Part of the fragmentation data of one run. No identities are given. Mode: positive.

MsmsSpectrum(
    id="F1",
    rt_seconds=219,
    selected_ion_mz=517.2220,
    peakList=[(142.9345, 100), (159.1164, 7), (160.9469, 7), (183.1010, 7), (209.0154, 7), (217.0891, 7), (217.1387, 8), (224.0689, 7), (271.1355, 6), (291.1502, 9), (305.0970, 7), (310.1120, 10), (318.0367, 9), (331.2344, 8), (334.1308, 11), (336.1800, 6), (339.0074, 6), (341.1830, 11), (358.3701, 9), (367.2423, 9), (397.2654, 19), (398.2777, 8), (400.0847, 8), (402.1509, 6), (403.2948, 7), (407.0490, 7), (432.1587, 8), (435.6975, 6), (443.2642, 6), (455.3036, 11), (462.3226, 6), (502.3391, 11), (514.2294, 6), (515.0437, 8), (515.3118, 7), (517.2203, 63)]
)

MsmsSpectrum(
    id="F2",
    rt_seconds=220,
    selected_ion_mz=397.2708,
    peakList=[(105.0280, 5), (125.0143, 8), (129.0554, 12), (154.1183, 7), (162.0938, 9), (211.1406, 12), (213.1331, 7), (228.9023, 8), (233.0779, 8), (245.0997, 6), (246.0847, 9), (247.1700, 8), (276.9353, 7), (277.2133, 6), (290.9274, 8), (291.0331, 7), (297.1543, 6), (311.8351, 8), (316.9827, 7), (329.9808, 7), (331.2413, 7), (337.1014, 42), (348.8354, 10), (355.2182, 7), (355.6968, 7), (357.2793, 7), (363.2521, 7), (367.1857, 6), (371.0823, 6), (374.9469, 7), (379.3234, 8), (381.3241, 6), (385.1276, 7), (395.2056, 13), (395.2393, 11), (397.2714, 100)]
)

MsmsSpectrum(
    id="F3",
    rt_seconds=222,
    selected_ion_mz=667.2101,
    peakList=[(213.0260, 5), (233.0746, 5), (249.1202, 5), (269.1180, 4), (281.1261, 5), (293.1294, 4), (337.1036, 51), (338.1013, 9), (353.1009, 100), (354.0955, 25), (355.1058, 12), (357.1797, 4), (438.1112, 6), (444.4389, 5), (491.0478, 5), (552.1688, 9), (556.9869, 4), (601.5507, 5), (609.2997, 6), (623.2832, 5), (629.3651, 6), (640.9915, 4), (646.0724, 4)]
)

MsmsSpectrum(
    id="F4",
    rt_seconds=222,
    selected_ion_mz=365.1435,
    peakList=[(136.9587, 47), (165.0439, 49), (165.1225, 45), (183.0994, 47), (199.1472, 33), (222.9001, 41), (235.2102, 35), (243.0963, 100), (244.1086, 37), (252.9588, 43), (257.0742, 43), (258.1566, 63), (263.0353, 51), (263.0740, 55), (265.1092, 51), (275.1347, 37), (280.9471, 35), (282.1272, 51), (289.8187, 57), (289.9431, 43), (296.0821, 45), (299.1152, 37), (307.0772, 37), (314.8887, 51), (319.8375, 51), (324.9896, 61), (325.1260, 78), (347.2763, 37), (362.1973, 61)]
)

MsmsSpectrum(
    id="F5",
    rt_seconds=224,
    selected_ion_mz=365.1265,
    peakList=[(84.0040, 40), (109.0939, 54), (113.9586, 30), (133.0975, 51), (187.1272, 44), (207.0924, 47), (208.0842, 39), (223.0396, 37), (260.9210, 44), (270.8972, 32), (308.6842, 51), (334.1022, 35), (341.1478, 30), (342.0288, 42), (347.2566, 28), (350.1093, 37), (355.2045, 39), (363.0974, 35), (363.1541, 100), (363.2514, 44)]
)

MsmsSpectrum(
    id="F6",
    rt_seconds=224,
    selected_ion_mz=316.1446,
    peakList=[(131.0491, 13), (147.1150, 5), (149.0554, 100), (150.0610, 5), (180.1016, 13), (181.1028, 5), (185.9888, 5), (240.0525, 7), (241.9999, 4), (245.2302, 5), (253.1664, 4), (255.1112, 5), (275.1808, 7), (297.1991, 8), (303.1752, 5), (304.1834, 6), (314.1729, 4)]
)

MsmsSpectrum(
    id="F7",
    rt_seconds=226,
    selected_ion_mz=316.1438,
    peakList=[(124.0684, 6), (135.1127, 5), (149.0567, 58), (150.0623, 15), (161.0711, 5), (180.0997, 100), (181.1003, 5), (208.0403, 6), (217.0598, 5), (222.0253, 5), (224.0692, 7), (240.0404, 9), (243.1464, 5), (258.0598, 9), (263.8895, 6), (271.1739, 6), (279.0440, 5), (279.2317, 5), (303.1687, 30), (304.1699, 13)]
)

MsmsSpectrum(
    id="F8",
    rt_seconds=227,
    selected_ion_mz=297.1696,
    peakList=[(106.0589, 5), (121.0929, 6), (124.0671, 5), (125.0829, 9), (126.0759, 12), (126.0891, 23), (131.0743, 15), (138.0994, 5), (139.0938, 7), (154.0729, 61), (155.1077, 11), (163.0775, 12), (165.0721, 5), (166.0838, 100), (168.1167, 5), (172.0847, 15), (178.1622, 7), (180.0993, 89), (181.1045, 26), (193.0868, 5), (207.1579, 5), (209.0315, 6), (209.1492, 6), (211.1160, 5), (235.1295, 26), (247.0518, 6), (256.1549, 6), (269.0838, 5), (272.1582, 10), (273.1587, 7), (278.1432, 5), (279.2300, 14), (286.1660, 8), (291.1717, 21), (292.1686, 5)]
)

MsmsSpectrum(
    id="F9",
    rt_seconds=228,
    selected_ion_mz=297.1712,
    peakList=[(81.0690, 18), (93.0641, 13), (125.0791, 63), (126.0886, 56), (131.0692, 16), (154.0707, 50), (164.0722, 15), (166.0825, 100), (167.0841, 31), (168.0902, 13), (172.0838, 57), (180.0721, 13), (180.0992, 76), (181.1029, 34), (203.1279, 13), (209.1494, 15), (211.1240, 13), (212.1199, 16), (213.0511, 12), (217.1188, 12), (219.2088, 12), (221.1278, 19), (225.1643, 15), (226.1164, 23), (233.0412, 10), (235.1316, 14), (251.9800, 12), (259.0961, 15), (261.2195, 20), (271.1374, 15), (279.1919, 11), (279.2254, 29), (280.2272, 22), (282.0277, 12), (285.1342, 15), (289.1938, 15)]
)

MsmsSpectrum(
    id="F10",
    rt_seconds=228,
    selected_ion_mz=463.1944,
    peakList=[(99.0490, 5), (152.1384, 4), (246.1229, 4), (248.1048, 6), (269.1360, 12), (278.0592, 4), (280.2217, 5), (281.2628, 5), (286.1825, 4), (287.2024, 6), (298.1298, 4), (301.0114, 9), (317.1103, 5), (321.1871, 6), (330.6772, 4), (337.2238, 4), (380.3078, 4), (385.0030, 4), (385.1931, 4), (401.7441, 5), (402.9789, 4), (415.1474, 5), (418.8789, 4), (425.3131, 5), (427.2198, 4), (428.3199, 6), (438.7919, 5), (443.2109, 4), (445.2908, 5), (447.3021, 12), (449.2182, 4), (461.2025, 5), (461.2448, 7), (461.3109, 4), (461.3591, 6), (463.1915, 100)]
)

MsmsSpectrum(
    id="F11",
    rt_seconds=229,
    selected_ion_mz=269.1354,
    peakList=[(114.0696, 8), (207.0499, 8), (211.0803, 8), (222.1148, 10), (233.0660, 5), (240.0769, 6), (244.9526, 5), (251.1914, 8), (269.1327, 100)]
)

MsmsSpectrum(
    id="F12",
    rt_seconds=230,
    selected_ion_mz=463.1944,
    peakList=[(164.9995, 8), (168.0627, 8), (177.1621, 6), (183.0422, 8), (193.0851, 7), (194.1240, 5), (210.0842, 5), (242.0766, 5), (243.0771, 4), (248.1425, 5), (251.1104, 6), (265.0383, 5), (281.9506, 7), (290.2051, 4), (294.0803, 5), (321.8412, 5), (325.9858, 6), (336.8857, 6), (337.1083, 9), (342.1693, 5), (347.1102, 4), (368.0382, 4), (380.7443, 5), (403.1730, 4), (405.1518, 9), (405.2534, 4), (407.0530, 5), (409.8232, 5), (425.0280, 5), (427.2302, 5), (428.9174, 4), (443.3178, 6), (447.2422, 5), (461.2058, 6), (461.3365, 4), (463.1948, 100)]
)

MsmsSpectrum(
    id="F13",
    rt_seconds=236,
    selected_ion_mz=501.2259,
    peakList=[(142.9346, 100), (144.9318, 8), (180.0407, 4), (225.1479, 6), (229.1281, 7), (251.1017, 5), (261.1116, 9), (275.2080, 4), (291.2300, 8), (299.2415, 4), (300.0374, 8), (302.1434, 4), (304.1747, 7), (313.1438, 7), (337.1029, 4), (357.0783, 5), (399.9842, 6), (404.4802, 5), (410.1244, 8), (416.7374, 7), (439.3845, 7), (465.3028, 6), (495.2968, 6), (498.1797, 17), (499.1818, 13), (499.2224, 6), (499.2698, 4)]
)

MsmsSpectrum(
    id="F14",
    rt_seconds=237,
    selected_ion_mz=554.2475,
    peakList=[(133.0976, 5), (142.0241, 5), (171.0960, 5), (215.1407, 5), (237.0790, 7), (259.1043, 7), (263.2085, 5), (269.2105, 4), (299.0535, 6), (320.0930, 5), (331.2862, 4), (337.1091, 5), (369.1940, 5), (374.2259, 5), (387.2036, 5), (396.1560, 4), (406.2279, 5), (407.2342, 5), (413.2172, 6), (435.2420, 4), (436.3036, 4), (441.6666, 5), (454.2628, 4), (470.0244, 5), (497.1751, 5), (513.2151, 8), (551.3080, 100), (551.3720, 5), (552.3118, 22)]
)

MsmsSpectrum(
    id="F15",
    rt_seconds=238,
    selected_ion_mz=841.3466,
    peakList=[(142.0248, 9), (161.1309, 8), (164.9173, 8), (293.2110, 8), (321.1839, 10), (327.1938, 8), (331.1906, 10), (355.2500, 10), (361.0167, 12), (385.1930, 9), (386.0159, 7), (386.9153, 9), (434.0377, 8), (479.2708, 10), (532.0120, 7), (547.0858, 11), (573.2583, 11), (579.1827, 7), (587.0680, 8), (625.7253, 14), (644.0696, 8), (654.4027, 9), (705.5576, 8), (710.9171, 7), (721.8060, 10), (724.3682, 8), (751.0264, 8), (761.7003, 8), (781.3249, 15), (782.3794, 7), (783.2726, 9), (796.6575, 8), (823.5132, 9), (829.4813, 9), (838.3619, 7), (841.3463, 100)]
)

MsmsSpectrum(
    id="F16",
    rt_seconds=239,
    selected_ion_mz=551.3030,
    peakList=[(83.0375, 4), (163.0696, 4), (165.0850, 6), (174.0970, 4), (235.1590, 8), (239.1762, 5), (254.0355, 4), (274.1846, 4), (312.1276, 4), (318.1105, 4), (330.1733, 5), (331.2235, 4), (333.2511, 7), (357.0504, 5), (381.1875, 8), (382.1077, 4), (385.1687, 4), (399.2107, 4), (403.2574, 4), (422.3462, 4), (428.1838, 4), (435.2466, 4), (442.6583, 5), (453.3323, 9), (471.3510, 7), (496.0528, 4), (497.0530, 5), (506.2976, 6), (526.9924, 4), (530.3170, 6), (534.2922, 5), (548.3811, 8), (549.1868, 4), (549.3042, 8), (549.3705, 22), (551.3035, 100)]
)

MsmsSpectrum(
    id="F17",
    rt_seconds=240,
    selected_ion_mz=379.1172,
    peakList=[(195.9794, 6), (223.0622, 9), (235.0849, 7), (242.1470, 5), (245.9601, 10), (265.1431, 7), (276.2603, 7), (316.0124, 7), (319.1791, 5), (326.1200, 8), (329.9742, 10), (331.2261, 6), (343.2721, 7), (349.1406, 8), (353.9910, 9), (363.2099, 9), (365.1584, 6), (369.0236, 11), (377.1659, 6), (379.1142, 100)]
)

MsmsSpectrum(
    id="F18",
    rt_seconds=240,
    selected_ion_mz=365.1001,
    peakList=[(123.0415, 11), (134.9838, 14), (139.0665, 16), (163.1117, 9), (169.0946, 8), (180.9885, 15), (198.9946, 12), (237.1124, 8), (244.8767, 8), (268.9499, 11), (291.0345, 13), (294.0407, 10), (301.0144, 12), (303.0314, 13), (321.0336, 15), (323.1328, 16), (327.0499, 10), (341.0288, 12), (359.4156, 9), (362.7737, 8), (363.1567, 8), (365.1002, 100)]
)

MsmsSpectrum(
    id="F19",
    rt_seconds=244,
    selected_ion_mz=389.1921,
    peakList=[(101.0376, 4), (116.9955, 4), (135.1102, 4), (181.0182, 4), (191.1056, 4), (197.0085, 4), (207.0616, 3), (223.0611, 4), (225.1349, 6), (233.0808, 10), (247.9348, 7), (270.1113, 7), (277.2259, 3), (288.0371, 4), (300.8900, 4), (317.1463, 5), (323.1632, 4), (327.9916, 8), (328.2555, 6), (330.0294, 5), (352.3015, 3), (359.2339, 4), (360.0997, 7), (363.1937, 5), (369.0128, 7), (369.2950, 4), (371.1874, 4), (372.1745, 6), (378.9746, 6), (382.0184, 4), (387.1852, 5), (389.1967, 100)]
)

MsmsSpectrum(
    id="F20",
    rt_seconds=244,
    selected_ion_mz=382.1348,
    peakList=[(97.0109, 10), (123.0366, 14), (136.0018, 13), (158.9266, 20), (188.9558, 12), (193.1137, 12), (213.0334, 73), (220.0737, 21), (244.0541, 18), (249.0716, 10), (254.0854, 13), (261.0481, 14), (269.1043, 13), (274.9291, 10), (274.9843, 11), (282.2897, 19), (294.2018, 12), (304.0919, 21), (321.1377, 17), (321.2861, 12), (325.2048, 11), (326.0475, 14), (331.0116, 15), (335.1545, 35), (339.1446, 10), (339.1808, 16), (345.2608, 15), (347.2227, 15), (364.1467, 12), (365.0880, 15), (365.2292, 14), (382.1355, 100)]
)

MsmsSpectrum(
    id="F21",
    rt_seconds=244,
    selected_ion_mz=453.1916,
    peakList=[(83.0809, 5), (135.1141, 4), (159.1192, 3), (165.1252, 4), (191.1738, 5), (197.0090, 4), (203.9023, 5), (215.1474, 10), (264.2340, 3), (287.0588, 4), (292.1370, 6), (324.2210, 5), (327.1584, 6), (333.1532, 4), (351.1563, 5), (360.0082, 4), (367.2120, 4), (378.0405, 4), (395.0703, 7), (413.2119, 5), (415.3192, 6), (428.7584, 5), (429.2339, 3), (434.2802, 4), (435.1713, 4), (435.3401, 5), (437.3334, 4), (451.0573, 4), (451.1763, 4), (451.2688, 6), (451.3111, 4), (453.1877, 100)]
)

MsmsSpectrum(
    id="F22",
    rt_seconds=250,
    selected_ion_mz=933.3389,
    peakList=[(469.0459, 7), (619.2253, 100), (620.2277, 31), (621.2253, 10), (637.2339, 7)]
)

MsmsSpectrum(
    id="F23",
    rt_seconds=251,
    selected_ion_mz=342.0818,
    peakList=[(105.0288, 75), (149.0569, 93), (150.0603, 11), (200.9836, 5), (212.9840, 8), (220.9901, 4), (238.9998, 17), (265.0150, 10), (266.0168, 5), (267.0147, 5), (283.0254, 100), (284.0328, 9), (285.0301, 6), (340.1128, 14), (342.0826, 21)]
)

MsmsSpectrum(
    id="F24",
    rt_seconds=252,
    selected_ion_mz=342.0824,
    peakList=[(105.0282, 91), (106.0326, 4), (149.0575, 100), (150.0602, 17), (163.0741, 6), (182.9722, 5), (195.0028, 5), (200.9809, 11), (212.9857, 7), (220.9934, 4), (239.0013, 21), (265.0123, 28), (267.0205, 6), (283.0264, 99), (284.0258, 10), (285.0241, 5), (317.0117, 4), (340.1134, 20), (340.2834, 4), (342.0800, 17)]
)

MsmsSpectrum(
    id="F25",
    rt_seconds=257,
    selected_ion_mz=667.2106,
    peakList=[(124.0751, 4), (159.1159, 4), (197.0431, 4), (220.1656, 4), (233.0781, 13), (265.1629, 5), (337.1055, 100), (338.1097, 24), (353.0975, 10), (408.1176, 5), (409.0046, 4), (445.0601, 5), (459.2344, 5), (470.0105, 6), (482.2762, 4), (505.7689, 5), (532.1430, 5), (562.9693, 4), (608.1077, 6), (664.2872, 6), (665.4020, 5)]
)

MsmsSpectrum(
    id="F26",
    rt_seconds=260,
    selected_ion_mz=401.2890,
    peakList=[(119.0813, 5), (172.9837, 7), (175.1102, 6), (181.0827, 7), (197.1102, 6), (215.0238, 5), (224.0429, 4), (248.0883, 5), (269.9371, 5), (271.1063, 5), (272.1190, 6), (287.1259, 5), (314.9419, 5), (317.0403, 4), (327.9706, 6), (332.1544, 6), (336.9516, 5), (336.9892, 6), (345.1414, 7), (348.1193, 7), (355.0984, 5), (356.9913, 6), (366.9814, 5), (367.1504, 4), (367.9984, 4), (368.1149, 4), (371.2099, 4), (378.0073, 5), (380.1861, 6), (383.3293, 4), (384.3377, 4), (397.7983, 5), (399.0761, 8), (399.2170, 6), (399.3116, 4), (401.2840, 100)]
)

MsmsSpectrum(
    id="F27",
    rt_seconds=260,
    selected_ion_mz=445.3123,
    peakList=[(97.0954, 9), (145.0943, 7), (149.0195, 6), (180.9234, 5), (233.1160, 5), (251.1259, 6), (261.0633, 7), (277.1596, 5), (284.0360, 6), (288.9106, 5), (330.1331, 5), (337.1022, 4), (339.0156, 4), (350.2526, 5), (351.1834, 4), (352.9406, 4), (353.2176, 7), (363.1781, 5), (369.1579, 5), (381.3235, 5), (384.0293, 7), (384.1603, 4), (384.7299, 6), (397.2848, 5), (406.8548, 5), (409.0554, 5), (411.1380, 4), (413.1134, 4), (418.1657, 9), (424.2224, 4), (425.3333, 6), (429.2430, 5), (443.3473, 6), (445.3127, 100)]
)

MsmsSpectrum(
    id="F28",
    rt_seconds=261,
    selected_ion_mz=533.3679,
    peakList=[(99.0779, 3), (156.1408, 4), (168.1072, 3), (188.0961, 4), (197.1011, 3), (218.0854, 4), (222.8864, 3), (258.9752, 3), (263.0943, 4), (264.1810, 2), (299.2563, 6), (317.2189, 4), (337.1001, 3), (344.1845, 3), (381.9542, 5), (385.2298, 4), (390.0336, 3), (411.2095, 4), (415.2928, 3), (416.9551, 3), (419.7011, 4), (419.7464, 4), (426.2279, 4), (429.1201, 2), (441.9624, 4), (448.5470, 4), (475.3540, 3), (477.0780, 5), (494.3890, 3), (495.3077, 3), (498.5381, 2), (506.8816, 3), (530.3815, 4), (531.2877, 3), (531.3726, 11), (533.3678, 100)]
)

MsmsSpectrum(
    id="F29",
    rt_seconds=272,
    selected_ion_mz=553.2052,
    peakList=[(87.0402, 2), (105.0271, 2), (121.0618, 3), (133.0825, 3), (145.0938, 2), (149.0592, 7), (182.0540, 2), (194.0946, 4), (210.1185, 2), (254.1830, 2), (267.1645, 3), (274.1417, 2), (286.6867, 2), (313.1028, 2), (332.1833, 2), (335.0979, 3), (345.0739, 3), (385.1642, 2), (429.1757, 2), (445.0345, 2), (460.0320, 3), (481.5585, 2), (493.2387, 3), (493.3293, 2), (514.7164, 2), (517.3956, 2), (532.0052, 2), (550.3293, 3), (550.4000, 3), (550.6113, 2), (550.8483, 2), (551.3195, 5), (551.3816, 3), (551.5755, 2), (551.6525, 7), (553.2030, 100)]
)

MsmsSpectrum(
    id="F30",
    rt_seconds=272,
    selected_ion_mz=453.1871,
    peakList=[(99.9820, 8), (117.9945, 7), (155.0084, 12), (163.0303, 7), (163.1301, 8), (173.0271, 11), (177.9674, 8), (223.0940, 6), (250.0413, 8), (294.9241, 9), (302.0728, 7), (317.1804, 14), (331.1426, 6), (337.1075, 8), (351.1759, 8), (355.2240, 12), (372.1933, 6), (392.1995, 11), (415.2578, 6), (433.0306, 8), (435.0725, 7), (436.2820, 10), (453.1933, 100)]
)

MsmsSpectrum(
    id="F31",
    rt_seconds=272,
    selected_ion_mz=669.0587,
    peakList=[(117.0886, 9), (131.0717, 8), (133.0804, 7), (168.1008, 9), (193.0822, 7), (194.0915, 7), (204.1360, 8), (221.0001, 7), (244.2033, 7), (247.1427, 13), (247.1894, 8), (289.2008, 7), (293.1654, 7), (333.2124, 11), (335.1711, 7), (351.6660, 8), (355.2263, 7), (370.2471, 9), (433.2585, 7), (450.2771, 12), (483.2827, 7), (509.2488, 10), (573.0014, 8), (577.2561, 13), (645.6294, 7), (647.0632, 10), (654.3676, 11), (658.0084, 8), (662.7451, 7), (665.3710, 9), (666.4654, 11), (667.0641, 8), (667.3698, 7), (667.4114, 30), (667.5375, 9), (669.0610, 100)]
)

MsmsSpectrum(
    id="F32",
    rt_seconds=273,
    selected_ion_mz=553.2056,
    peakList=[(85.0586, 2), (85.0954, 3), (89.0551, 2), (121.0607, 2), (124.0787, 3), (133.0824, 6), (149.0567, 3), (182.0892, 2), (185.0455, 2), (188.1045, 2), (219.1258, 3), (228.0833, 2), (265.1605, 2), (283.1399, 2), (323.0523, 2), (333.0948, 6), (337.2068, 2), (365.1339, 4), (370.2937, 2), (388.3126, 2), (389.3177, 2), (428.9447, 3), (431.1493, 2), (431.1770, 4), (507.2879, 2), (539.0722, 3), (540.8484, 2), (544.2964, 2), (550.3132, 4), (551.3223, 23), (551.5670, 3), (551.6513, 9), (553.2042, 100)]
)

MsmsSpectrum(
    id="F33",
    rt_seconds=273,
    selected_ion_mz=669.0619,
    peakList=[(85.1036, 3), (89.0542, 3), (122.0642, 3), (124.0776, 5), (133.0785, 7), (144.0750, 4), (166.0947, 3), (196.1058, 2), (206.0638, 3), (212.1409, 3), (221.1423, 3), (225.1273, 5), (235.1165, 2), (243.1491, 4), (247.2070, 5), (248.1377, 2), (291.2363, 4), (294.8342, 3), (309.1739, 2), (364.7064, 2), (365.1385, 6), (365.1690, 3), (366.1229, 2), (494.2568, 2), (551.2975, 2), (552.5433, 3), (594.1915, 2), (646.7303, 4), (650.6871, 2), (666.7202, 6), (667.0818, 11), (667.4166, 10), (669.0601, 100)]
)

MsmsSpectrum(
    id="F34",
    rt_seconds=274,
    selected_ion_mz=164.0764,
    peakList=[(105.0290, 100), (106.0315, 8), (164.0771, 29)]
)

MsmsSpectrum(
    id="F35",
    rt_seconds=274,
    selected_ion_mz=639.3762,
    peakList=[(89.0534, 3), (102.0633, 4), (121.0607, 4), (133.0834, 8), (144.0695, 3), (147.0804, 3), (166.0886, 9), (196.0837, 2), (218.1157, 2), (221.1401, 5), (243.1474, 5), (247.1984, 3), (259.1114, 2), (291.2303, 5), (292.2380, 2), (297.1607, 3), (365.1396, 7), (366.1515, 5), (419.2210, 3), (451.2068, 2), (492.9358, 2), (495.2554, 6), (526.3040, 4), (595.3439, 3), (632.0417, 4), (634.0789, 2), (636.4183, 3), (636.5933, 3), (637.3707, 10), (637.7105, 11), (639.3741, 100)]
)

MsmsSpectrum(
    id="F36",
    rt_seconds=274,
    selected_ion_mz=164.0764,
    peakList=[(105.0287, 100), (106.0323, 12), (164.0769, 42)]
)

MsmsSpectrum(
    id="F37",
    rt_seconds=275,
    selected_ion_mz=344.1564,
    peakList=[(105.0292, 14), (163.0730, 100), (164.0766, 12)]
)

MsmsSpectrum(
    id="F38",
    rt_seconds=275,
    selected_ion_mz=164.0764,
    peakList=[(105.0287, 100), (106.0328, 10), (164.0761, 42)]
)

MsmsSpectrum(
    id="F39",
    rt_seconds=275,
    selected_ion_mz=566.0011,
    peakList=[(85.0967, 3), (89.0552, 5), (102.0639, 2), (124.0776, 3), (125.0754, 1), (127.1421, 2), (133.0825, 9), (144.0742, 3), (146.0888, 2), (165.0934, 3), (177.1090, 5), (178.1057, 2), (188.1003, 5), (210.1140, 3), (240.1388, 1), (254.1397, 2), (262.1300, 1), (265.1422, 2), (291.2356, 2), (298.1708, 1), (311.2043, 3), (355.2257, 3), (365.1417, 2), (407.2061, 2), (408.1974, 2), (451.2315, 3), (505.3669, 1), (537.6300, 2), (549.3110, 2), (558.6796, 1), (559.0084, 3), (562.4913, 2), (563.9920, 19), (564.3265, 14), (565.9973, 100)]
)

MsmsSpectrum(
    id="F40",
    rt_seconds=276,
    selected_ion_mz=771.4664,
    peakList=[(89.0555, 4), (131.0653, 1), (133.0834, 4), (144.0723, 1), (146.0924, 1), (165.0870, 1), (175.0943, 2), (177.1108, 2), (199.1222, 2), (221.1347, 3), (243.1501, 2), (247.2023, 1), (254.1389, 1), (291.2310, 3), (292.2309, 1), (309.1900, 1), (335.2593, 1), (365.1335, 3), (397.2486, 1), (407.2009, 1), (427.1031, 4), (428.1143, 1), (433.0551, 2), (445.1088, 1), (446.1271, 1), (451.2285, 1), (573.3556, 1), (728.4031, 1), (739.4677, 1), (760.4774, 1), (760.9758, 1), (761.4721, 1), (768.4514, 3), (768.9775, 12), (769.4874, 8), (771.4605, 100)]
)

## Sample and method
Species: Homo sapiens
MS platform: maXis
Study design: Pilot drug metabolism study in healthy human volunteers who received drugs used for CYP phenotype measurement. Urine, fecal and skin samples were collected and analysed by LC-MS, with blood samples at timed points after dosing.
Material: feces
Clinical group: healthy
Project: DrugMetabolism
